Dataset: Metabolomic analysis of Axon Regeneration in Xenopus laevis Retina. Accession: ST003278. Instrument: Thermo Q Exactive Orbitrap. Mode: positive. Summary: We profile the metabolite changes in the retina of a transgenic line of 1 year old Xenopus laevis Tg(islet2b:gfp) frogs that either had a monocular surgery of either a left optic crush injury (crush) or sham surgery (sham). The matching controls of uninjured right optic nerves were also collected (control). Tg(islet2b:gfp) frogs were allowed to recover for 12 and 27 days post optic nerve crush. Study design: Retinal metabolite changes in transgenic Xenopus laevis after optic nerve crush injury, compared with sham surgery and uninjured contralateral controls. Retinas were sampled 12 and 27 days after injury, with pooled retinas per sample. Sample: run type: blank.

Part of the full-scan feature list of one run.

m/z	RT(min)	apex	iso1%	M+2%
389.082	1.31	8.6e4	-	-
786.474	1.31	7.3e4	-	-
265.084	1.31	6.7e4	-	-
400.182	1.33	1.1e5	-	-
278.268	1.33	6.7e4	-	-
340.145	1.33	5.8e4	-	-
279.101	1.37	2.9e5	-	-
284.323	1.37	2.0e5	-	-
434.266	1.37	1.4e5	-	-
428.336	1.37	9.8e4	-	-
245.135	1.37	9.8e4	-	-
480.289	1.37	9.5e4	-	-
461.279	1.37	8.8e4	-	-
314.201	1.37	8.8e4	-	-
213.152	1.37	5.8e4	-	-
159.113	1.37	5.7e4	-	-
522.318	1.39	3.0e5	-	-
478.292	1.39	2.6e5	-	-
579.160	1.39	2.4e5	43	-
280.087	1.39	1.3e5	-	-
271.151	1.39	1.2e5	-	-
611.374	1.39	1.2e5	-	-
321.130	1.39	1.1e5	-	-
568.341	1.39	1.0e5	-	-
255.156	1.39	9.5e4	-	-
77.039	1.39	9.2e4	-	-
457.276	1.39	9.0e4	-	-
228.232	1.39	8.8e4	-	-
428.213	1.39	8.6e4	-	-
656.393	1.39	7.8e4	-	-
240.144	1.39	6.3e4	-	-
279.217	1.39	6.2e4	-	-
229.141	1.42	7.1e4	-	-
83.053	1.46	2.1e5	-	-
236.185	1.46	9.1e4	-	-
474.291	1.46	6.6e4	-	-
272.294	1.46	6.1e4	-	-
286.310	1.46	5.9e4	-	-
74.096	1.48	2.5e5	-	-
420.331	1.48	1.4e5	-	-
95.062	1.48	8.4e4	-	-
324.237	1.48	7.8e4	-	-
442.352	1.48	7.8e4	-	-
448.362	1.48	7.0e4	-	-
323.082	1.48	6.7e4	-	-
379.360	1.48	5.8e4	-	-
191.127	1.48	5.0e4	-	-
366.161	1.50	1.0e5	-	-
567.348	1.50	9.7e4	-	-
141.113	1.50	5.9e4	-	-
631.271	1.52	2.9e5	-	-
391.192	1.52	2.6e5	-	-
284.322	1.52	2.2e5	-	-
323.138	1.52	1.7e5	-	-
337.277	1.52	1.6e5	-	-
366.197	1.52	1.5e5	-	-
533.387	1.52	1.3e5	-	-
324.140	1.52	1.2e5	-	-
524.315	1.52	1.2e5	-	-
512.415	1.52	9.9e4	-	-
389.177	1.52	9.4e4	-	-
486.378	1.52	9.2e4	-	-
128.126	1.52	8.7e4	-	-
459.350	1.52	8.0e4	-	-
226.085	1.52	7.4e4	-	-
211.173	1.52	6.8e4	-	-
284.341	1.52	6.7e4	-	-
472.362	1.54	1.4e5	-	-
462.297	1.54	8.4e4	-	-
128.107	1.54	6.9e4	-	-
279.566	1.61	7.7e4	-	-
85.040	1.61	6.5e4	-	-
279.100	1.63	3.2e5	-	-
516.389	1.63	6.6e4	-	-
142.122	1.63	6.4e4	-	-
140.107	1.63	6.0e4	-	-
178.122	1.63	5.3e4	-	-
143.081	1.63	5.3e4	-	-
122.081	1.65	6.8e4	-	-
100.076	1.67	7.0e4	-	-
164.143	1.67	6.9e4	-	-
213.152	1.67	5.4e4	-	-
230.017	1.67	5.2e4	-	-
278.268	1.69	7.1e4	-	-
106.086	1.69	6.5e4	-	-
249.169	1.69	5.7e4	-	-
721.128	1.69	5.1e4	-	-
766.530	1.71	1.6e5	-	-
422.383	1.71	1.4e5	-	-
556.166	1.71	1.3e5	-	-
203.995	1.71	9.8e4	-	-
310.135	1.71	7.4e4	-	-
114.066	1.73	9.8e4	-	-
106.053	1.73	9.5e4	-	-
547.402	1.76	1.5e5	-	-
495.162	1.76	7.7e4	-	-
209.138	1.76	6.5e4	-	-
79.030	1.78	2.1e5	-	-
209.051	1.78	5.8e4	-	-
262.135	1.80	2.4e5	-	-
319.284	1.80	1.9e5	-	-
117.102	1.80	9.9e4	-	-
163.123	1.80	8.7e4	-	-
163.133	1.80	8.4e4	-	-
308.062	1.80	8.0e4	-	-
269.072	1.80	7.6e4	-	-
141.113	1.80	5.5e4	-	-
257.178	1.82	1.2e5	-	-
191.127	1.82	9.3e4	-	-
279.080	1.82	8.7e4	-	-
292.284	1.82	7.3e4	-	-
722.504	1.84	2.4e5	-	-
664.462	1.84	1.9e5	-	-
240.144	1.84	5.9e4	-	-
252.216	1.86	3.0e5	-	-
678.477	1.86	2.9e5	42	-
202.056	1.86	2.6e5	-	-
408.367	1.86	2.2e5	-	-
218.081	1.86	2.2e5	-	-
496.093	1.86	2.1e5	-	-
403.192	1.86	2.1e5	-	-
394.352	1.86	2.0e5	-	-
408.244	1.86	2.0e5	-	-
226.164	1.86	1.8e5	-	-
400.305	1.86	1.8e5	-	-
708.488	1.86	1.4e5	-	-
600.220	1.86	1.4e5	-	-
206.102	1.86	1.3e5	-	-
278.085	1.86	1.2e5	-	-
438.378	1.86	1.2e5	-	-
384.295	1.86	1.1e5	-	-
310.258	1.86	1.1e5	-	-
523.322	1.86	1.1e5	-	-
366.321	1.86	1.0e5	-	-
77.071	1.86	1.0e5	-	-
526.430	1.86	9.8e4	-	-
296.206	1.86	9.7e4	-	-
452.394	1.86	9.2e4	-	-
416.284	1.86	8.8e4	-	-
376.305	1.86	8.5e4	-	-
280.175	1.86	7.5e4	-	-
126.111	1.86	7.2e4	-	-
347.130	1.88	3.2e5	-	-
555.163	1.88	2.6e5	-	-
219.057	1.88	2.5e5	-	-
378.357	1.88	2.3e5	-	-
289.140	1.88	2.1e5	-	-
403.081	1.88	2.0e5	-	-
527.079	1.88	1.8e5	-	-
698.423	1.88	1.7e5	-	-
414.321	1.88	1.5e5	-	-
392.213	1.88	1.5e5	-	-
69.773	1.88	1.3e5	-	-
368.177	1.88	1.3e5	-	-
352.232	1.88	1.3e5	-	-
305.268	1.88	1.2e5	-	-
345.245	1.88	1.1e5	-	-
179.127	1.88	9.4e4	-	-
497.085	1.88	7.8e4	-	-
460.275	1.90	3.2e5	37	-
146.117	1.90	2.9e5	-	-
654.397	1.90	2.6e5	24	-
271.151	1.90	2.2e5	-	-
551.252	1.90	2.0e5	-	-
284.323	1.90	2.0e5	-	-
284.339	1.90	1.7e5	-	-
393.209	1.90	1.6e5	-	-
296.294	1.90	1.6e5	-	-
591.429	1.90	1.6e5	-	-
365.156	1.90	1.5e5	-	-
705.134	1.90	1.4e5	-	-
321.130	1.90	1.3e5	-	-
295.078	1.90	1.3e5	-	-
857.246	1.90	1.3e5	-	-
355.281	1.90	1.1e5	-	-
529.270	1.90	1.1e5	-	-
742.449	1.90	1.1e5	-	-
229.141	1.90	1.1e5	-	-
486.378	1.90	1.1e5	-	-
417.208	1.90	1.0e5	-	-
265.084	1.90	1.0e5	-	-
489.360	1.90	1.0e5	-	-
347.182	1.90	9.9e4	-	-
371.240	1.90	9.4e4	-	-
196.126	1.90	8.2e4	-	-
211.173	1.93	7.0e4	-	-
131.064	1.93	6.5e4	-	-
444.331	1.95	2.9e5	-	-
371.091	1.95	2.8e5	29	-
349.183	1.95	2.3e5	-	-
151.096	1.95	2.2e5	-	-
282.227	1.95	2.2e5	-	-
479.095	1.95	1.5e5	-	-
577.413	1.95	1.4e5	-	-
245.135	1.95	1.3e5	-	-
587.116	1.95	1.3e5	-	-
468.389	1.95	1.1e5	-	-
172.169	1.95	1.1e5	-	-
286.565	1.95	1.1e5	-	-
288.252	1.95	1.1e5	-	-
255.156	1.95	1.1e5	-	-
424.362	1.95	1.0e5	-	-
279.217	1.95	8.8e4	-	-
352.170	1.95	8.5e4	-	-
442.352	1.95	8.0e4	-	-
83.074	1.95	6.5e4	-	-
128.143	1.95	6.1e4	-	-
452.321	1.97	3.2e5	-	-
610.370	1.97	3.2e5	-	-
458.347	1.97	2.7e5	-	-
345.230	1.97	2.4e5	-	-
290.166	1.97	2.3e5	-	-
380.213	1.97	1.9e5	-	-
67.030	1.97	1.6e5	-	-
223.154	1.97	1.5e5	-	-
421.047	1.97	1.4e5	-	-
571.121	1.97	1.1e5	-	-
352.193	1.97	1.0e5	-	-
75.094	1.97	8.5e4	-	-
428.213	1.97	8.1e4	-	-
506.323	1.97	8.0e4	-	-
338.253	1.97	7.0e4	-	-
136.062	1.99	2.7e5	-	-
139.069	1.99	1.3e5	-	-
85.068	1.99	1.1e5	-	-
223.173	1.99	1.0e5	-	-
305.251	1.99	9.5e4	-	-
144.102	1.99	6.1e4	-	-
240.027	2.01	7.5e4	-	-
388.090	2.10	2.6e5	-	-
341.265	2.10	2.2e5	-	-
284.339	2.10	2.1e5	-	-
237.169	2.10	2.0e5	-	-
405.052	2.10	1.6e5	-	-
280.088	2.10	1.4e5	-	-
183.193	2.10	1.2e5	-	-
144.138	2.10	1.2e5	-	-
285.210	2.10	1.1e5	-	-
77.039	2.10	1.1e5	-	-
255.156	2.10	1.1e5	-	-
324.160	2.10	1.1e5	-	-
279.080	2.10	1.0e5	-	-
339.169	2.10	1.0e5	-	-
254.159	2.10	7.8e4	-	-
213.152	2.10	6.8e4	-	-
416.284	2.10	6.3e4	-	-
327.256	2.12	1.9e5	-	-
86.024	2.12	1.0e5	-	-
462.297	2.12	6.7e4	-	-
347.080	2.12	6.3e4	-	-
392.372	2.12	5.5e4	-	-
480.352	2.14	1.2e5	-	-
621.439	2.14	1.1e5	-	-
279.217	2.14	8.5e4	-	-
479.295	2.14	7.4e4	-	-
723.507	2.14	7.0e4	-	-
451.048	2.14	6.5e4	-	-
252.019	2.16	1.1e5	-	-
323.082	2.16	8.6e4	-	-
324.237	2.16	8.6e4	-	-
452.394	2.16	7.6e4	-	-
457.276	2.16	6.9e4	-	-
574.910	2.18	1.5e5	-	-
365.345	2.18	1.2e5	-	-
279.105	2.18	1.1e5	-	-
351.329	2.20	2.1e5	-	-
94.066	2.20	7.3e4	-	-
100.087	2.22	2.0e5	-	-
238.033	2.22	1.0e5	-	-
529.270	2.22	8.2e4	-	-
115.087	2.22	7.2e4	-	-
272.294	2.22	6.7e4	-	-
230.017	2.22	6.5e4	-	-
338.253	2.22	6.1e4	-	-
208.081	2.25	7.0e4	-	-
368.264	2.25	6.2e4	-	-
279.103	2.27	1.8e5	-	-
166.048	2.27	7.8e4	-	-
99.056	2.27	7.5e4	-	-
376.305	2.27	6.3e4	-	-
83.081	2.29	1.8e5	-	-
134.117	2.29	8.9e4	-	-
100.076	2.29	7.7e4	-	-
292.284	2.31	7.2e4	-	-
528.083	2.31	6.5e4	-	-
317.048	2.35	1.0e5	-	-
94.066	2.35	6.7e4	-	-
100.040	2.39	3.0e5	-	-
283.174	2.39	1.3e5	-	-
482.404	2.39	1.2e5	-	-
723.507	2.39	5.1e4	-	-
173.078	2.42	1.7e5	-	-
223.014	2.42	1.0e5	-	-
94.045	2.42	1.0e5	-	-
114.558	2.42	9.2e4	-	-
209.052	2.42	9.2e4	-	-
308.279	2.42	8.2e4	-	-
305.251	2.42	7.7e4	-	-
209.138	2.42	7.5e4	-	-
202.056	2.44	2.4e5	-	-
79.042	2.44	1.4e5	-	-
109.522	2.44	9.7e4	-	-
163.133	2.44	9.0e4	-	-
88.095	2.44	8.4e4	-	-
296.206	2.44	7.5e4	-	-
348.133	2.46	6.3e4	-	-
279.103	2.52	1.4e5	-	-
442.352	2.52	7.8e4	-	-
312.362	2.52	6.4e4	-	-
86.097	2.54	2.6e5	-	-
95.062	2.54	1.1e5	-	-
365.156	2.54	1.0e5	-	-
324.160	2.54	8.7e4	-	-
474.291	2.54	7.7e4	-	-
128.143	2.54	7.0e4	-	-
300.308	2.54	6.7e4	-	-
445.334	2.54	5.5e4	-	-
307.078	2.57	1.6e5	-	-
158.096	2.57	5.9e4	-	-
211.173	2.57	5.8e4	-	-
196.154	2.59	1.9e5	-	-
172.169	2.59	9.1e4	-	-
213.152	2.59	6.9e4	-	-
80.050	2.61	2.6e5	-	-
114.066	2.61	9.3e4	-	-
752.514	2.67	7.0e4	-	-
75.094	2.69	1.0e5	-	-
215.983	2.69	5.3e4	-	-
354.148	2.71	3.0e5	-	-
146.117	2.71	2.4e5	-	-
173.078	2.71	2.2e5	-	-
349.183	2.71	2.2e5	-	-
361.146	2.71	2.0e5	-	-
279.070	2.71	1.9e5	-	-
284.322	2.71	1.9e5	-	-
310.222	2.71	1.6e5	-	-
271.151	2.71	1.4e5	-	-
229.141	2.71	1.3e5	-	-
503.376	2.71	1.3e5	-	-
679.481	2.71	1.2e5	-	-
288.252	2.71	1.0e5	-	-
255.156	2.71	9.6e4	-	-
405.208	2.71	8.7e4	-	-
529.271	2.71	8.3e4	-	-
389.082	2.71	7.1e4	-	-
269.072	2.71	5.5e4	-	-
380.336	2.74	2.6e5	-	-
181.988	2.74	2.4e5	-	-
389.256	2.74	1.8e5	-	-
343.045	2.74	1.6e5	-	-
317.049	2.74	1.0e5	-	-
417.208	2.74	9.7e4	-	-
308.279	2.74	8.7e4	-	-
374.341	2.74	8.1e4	-	-
184.064	2.74	8.1e4	-	-
376.305	2.74	7.6e4	-	-
324.160	2.74	7.6e4	-	-
526.430	2.74	6.1e4	-	-
142.122	2.74	5.5e4	-	-
83.041	2.76	1.8e5	-	-
457.293	2.76	5.2e4	-	-
479.095	2.78	7.5e4	-	-
312.237	2.78	7.1e4	-	-
323.999	2.80	1.4e5	-	-
279.566	2.80	1.3e5	-	-
109.522	2.80	1.0e5	-	-
233.174	2.82	3.1e5	-	-
167.154	2.82	2.1e5	-	-
564.358	2.82	1.0e5	-	-
134.117	2.82	6.9e4	-	-
284.322	2.84	2.7e5	-	-
306.306	2.84	1.2e5	-	-
292.219	2.84	9.6e4	-	-
451.048	2.84	8.4e4	-	-
452.394	2.84	8.1e4	-	-
477.309	2.84	6.9e4	-	-
202.056	2.86	2.9e5	-	-
337.313	2.86	2.2e5	-	-
520.332	2.86	1.8e5	-	-
185.049	2.86	1.5e5	-	-
512.088	2.86	1.5e5	-	-
597.131	2.86	1.4e5	-	-
96.058	2.86	1.3e5	-	-
333.299	2.86	1.0e5	-	-
347.313	2.86	9.8e4	-	-
94.066	2.86	7.7e4	-	-
278.268	2.86	7.5e4	-	-
338.015	2.88	2.6e5	-	-
309.059	2.88	2.4e5	-	-
83.069	2.88	1.7e5	-	-
107.061	2.88	9.7e4	-	-
143.019	2.88	9.7e4	-	-
114.066	2.88	7.5e4	-	-
85.040	2.88	6.9e4	-	-
127.087	2.88	6.5e4	-	-
149.082	2.91	1.8e5	-	-
294.047	2.91	1.2e5	-	-
225.088	2.91	1.1e5	-	-
99.056	2.91	8.6e4	-	-
225.066	2.91	7.2e4	-	-
